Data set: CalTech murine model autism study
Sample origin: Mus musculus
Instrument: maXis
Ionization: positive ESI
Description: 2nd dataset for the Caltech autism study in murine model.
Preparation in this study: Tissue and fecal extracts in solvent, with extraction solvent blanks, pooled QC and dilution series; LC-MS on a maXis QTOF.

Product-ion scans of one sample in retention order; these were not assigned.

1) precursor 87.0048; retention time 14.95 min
mz_array: [74.938,75.937,78.001,81.939,84.960,87.005]
intensity_array: [1.8,0.6,7.1,1.3,6.6,100.0]

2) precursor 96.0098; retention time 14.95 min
mz_array: [74.939,77.001,78.001,85.007,86.007,87.005,87.093,87.110,87.907,88.004,88.952,89.940,90.948,96.010]
intensity_array: [1.6,2.0,4.8,3.1,34.3,100.0,1.6,1.1,1.4,2.9,2.4,1.9,13.6,62.0]

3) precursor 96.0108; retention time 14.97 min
mz_array: [77.001,77.999,81.938,86.007,87.005,88.952,90.948,96.010]
intensity_array: [1.8,12.1,1.0,18.2,100.0,2.0,7.6,47.5]

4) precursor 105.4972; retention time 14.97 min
mz_array: [79.018,81.013,85.943,87.005,90.948,91.954,92.998,93.021,93.958,94.012,96.011,97.008,97.987,99.014,99.026,100.949,103.007]
intensity_array: [71.0,54.0,57.9,97.4,59.2,64.5,40.8,42.1,48.7,52.6,47.4,60.5,100.0,50.0,69.7,46.0,43.4]

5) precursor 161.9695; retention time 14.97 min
mz_array: [74.931,80.947,84.962,85.948,87.944,97.970,100.968,102.971,113.964,114.965,115.980,116.102,116.967,117.958,118.944,119.975,126.972,131.909,131.974,133.985,136.957,139.945,140.952,141.960,143.981,144.002,146.964,147.950,148.973,149.985,150.971,153.956,154.962,155.981,158.040,159.971]
intensity_array: [3.3,3.6,23.6,3.3,2.8,59.6,3.0,12.0,100.0,5.2,35.2,2.9,3.0,3.3,13.6,2.8,4.0,3.1,55.7,3.2,7.4,2.8,3.6,34.3,6.8,3.4,4.6,3.1,4.6,16.3,3.3,4.7,4.3,3.9,3.6,30.2]

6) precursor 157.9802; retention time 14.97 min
mz_array: [79.022,89.940,90.948,95.974,97.969,100.945,107.000,108.958,111.967,111.985,112.986,113.964,114.970,115.946,115.980,117.933,118.944,124.998,128.949,129.980,129.996,131.975,132.958,133.955,133.983,135.948,136.956,141.959,142.958,144.984,146.005,146.961,149.982,150.968,153.957,155.975]
intensity_array: [6.6,6.3,29.9,8.9,100.0,16.2,5.9,10.7,7.3,10.3,8.8,67.8,17.5,4.6,26.7,9.2,6.5,5.1,8.2,9.2,10.2,47.2,32.8,7.8,7.3,6.3,16.5,40.9,5.2,4.0,6.4,6.2,9.9,54.2,11.7,7.0]

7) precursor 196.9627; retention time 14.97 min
mz_array: [79.021,111.983,112.974,113.941,113.963,113.986,114.986,118.924,120.936,129.996,131.958,132.959,134.956,142.955,150.969,152.968,153.973,154.964,155.974,156.977,158.959,168.978,171.988,172.957,172.976,173.985,174.989,175.966,175.990,176.027,178.945,179.946,183.951,190.991,191.983,192.996]
intensity_array: [4.4,15.3,3.3,9.1,5.1,3.5,3.6,6.0,4.1,8.2,3.4,32.6,21.8,11.3,36.0,11.0,5.7,12.1,86.4,14.7,4.6,10.1,14.7,5.4,8.5,100.0,11.7,6.6,3.6,4.2,26.4,5.3,3.7,11.1,3.6,5.3]

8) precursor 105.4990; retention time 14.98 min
mz_array: [86.966,87.005,88.003,88.952,90.019,90.947,91.957,94.013,96.009,99.009,99.021,102.031,103.017]
intensity_array: [36.2,58.5,36.2,100.0,59.6,62.8,36.2,99.0,79.8,57.4,42.6,42.6,69.2]

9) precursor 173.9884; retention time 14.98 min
mz_array: [84.960,90.902,90.948,97.968,99.094,99.942,100.942,103.938,108.958,111.984,113.964,114.973,117.922,125.989,126.970,128.044,130.967,131.928,131.950,131.972,132.957,137.968,148.997,149.959,150.012,150.968,151.931,152.022,152.979,153.963,155.975,159.969,162.973,164.047,168.974,171.962]
intensity_array: [74.1,30.0,40.6,34.1,18.8,20.0,35.3,21.8,16.5,26.5,17.1,24.1,18.8,19.4,23.5,16.5,27.1,25.3,21.8,17.1,27.1,25.3,22.9,35.9,50.6,100.0,19.4,18.2,16.5,22.9,34.7,74.7,19.4,20.0,18.8,28.2]

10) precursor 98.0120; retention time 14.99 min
mz_array: [78.000,82.997,86.008,87.005,88.006,90.948,95.011,96.010]
intensity_array: [10.5,1.8,5.3,100.0,3.1,10.3,1.4,52.0]

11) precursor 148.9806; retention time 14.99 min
mz_array: [85.945,86.946,88.955,90.948,98.061,98.965,100.944,102.925,104.931,111.002,113.964,114.985,116.910,117.918,118.986,120.946,123.964,123.992,124.937,124.968,124.987,125.009,125.984,126.971,130.007,130.968,131.972,133.005,133.998,134.920,138.970,140.951,141.951,144.984,146.974,148.977]
intensity_array: [9.9,8.1,8.9,23.2,7.3,7.8,14.1,7.0,8.1,10.7,52.7,20.1,17.5,8.6,6.8,7.3,41.8,100.0,11.5,8.6,8.1,15.4,13.3,71.8,15.4,8.1,27.7,17.2,7.0,19.3,8.4,50.4,8.4,40.2,8.9,35.8]

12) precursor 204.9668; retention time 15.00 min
mz_array: [81.047,84.960,97.967,98.059,102.971,108.053,109.035,115.982,117.975,123.966,125.075,125.985,131.972,132.957,133.979,135.000,135.979,136.949,144.964,145.948,149.021,152.060,158.985,159.972,162.972,163.935,164.935,176.983,180.961,180.983,192.972,195.947,198.924,198.997,201.954,204.965]
intensity_array: [12.4,59.9,10.6,11.3,12.1,12.1,14.9,10.3,12.4,10.3,12.4,14.9,27.0,12.8,18.8,9.9,10.6,14.5,9.2,9.2,11.3,9.6,45.4,18.1,100.0,14.9,12.4,16.7,16.0,52.1,10.6,12.4,10.6,13.1,9.9,9.6]

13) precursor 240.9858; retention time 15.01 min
mz_array: [84.959,90.947,102.057,114.059,115.980,118.942,119.090,131.973,132.971,134.955,136.959,141.051,151.966,153.980,157.977,159.968,160.043,160.974,162.976,163.106,173.985,177.953,177.984,180.904,180.984,182.984,185.985,198.990,200.942,200.972,204.004,216.914,225.887,236.884,238.970,239.144]
intensity_array: [100.0,12.6,22.9,22.1,11.9,21.3,12.6,22.9,13.0,18.6,21.7,12.6,13.8,20.6,13.0,41.9,15.8,12.3,26.5,30.0,17.0,13.0,21.3,11.9,43.5,26.1,11.9,37.2,13.8,14.2,20.9,13.4,14.6,19.0,13.0,13.8]

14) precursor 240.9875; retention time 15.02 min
mz_array: [84.961,98.058,102.971,103.948,105.029,106.066,114.058,116.977,118.946,136.954,138.954,155.978,159.969,160.041,160.968,162.975,163.104,164.971,175.989,177.962,177.985,180.987,181.985,185.990,193.970,195.971,198.996,200.989,202.976,203.935,207.875,208.953,210.985,212.002,218.870,218.977]
intensity_array: [58.8,11.6,13.3,10.8,10.1,26.1,9.3,8.5,24.9,14.3,13.6,20.1,29.6,12.8,10.1,50.0,9.3,10.1,10.1,33.9,24.9,100.0,20.1,15.1,12.3,29.4,39.5,18.1,12.3,9.3,8.5,8.8,17.8,8.8,13.1,10.1]

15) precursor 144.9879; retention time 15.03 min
mz_array: [81.051,82.021,84.959,90.945,97.972,98.972,100.932,102.957,102.973,106.982,113.964,114.965,114.989,115.965,116.974,117.006,117.982,118.967,119.952,119.973,120.957,121.966,122.019,123.964,123.993,124.990,125.987,126.969,130.971,131.963,132.997,133.978,134.918,135.927,142.957,144.986]
intensity_array: [9.0,12.9,85.5,10.8,18.7,34.3,7.9,9.8,13.7,9.5,24.8,16.9,11.3,18.5,33.3,10.8,46.4,18.7,10.3,9.8,10.8,50.1,20.6,15.6,100.0,20.1,9.8,26.1,9.5,16.6,17.7,9.5,24.8,9.0,21.9,50.7]
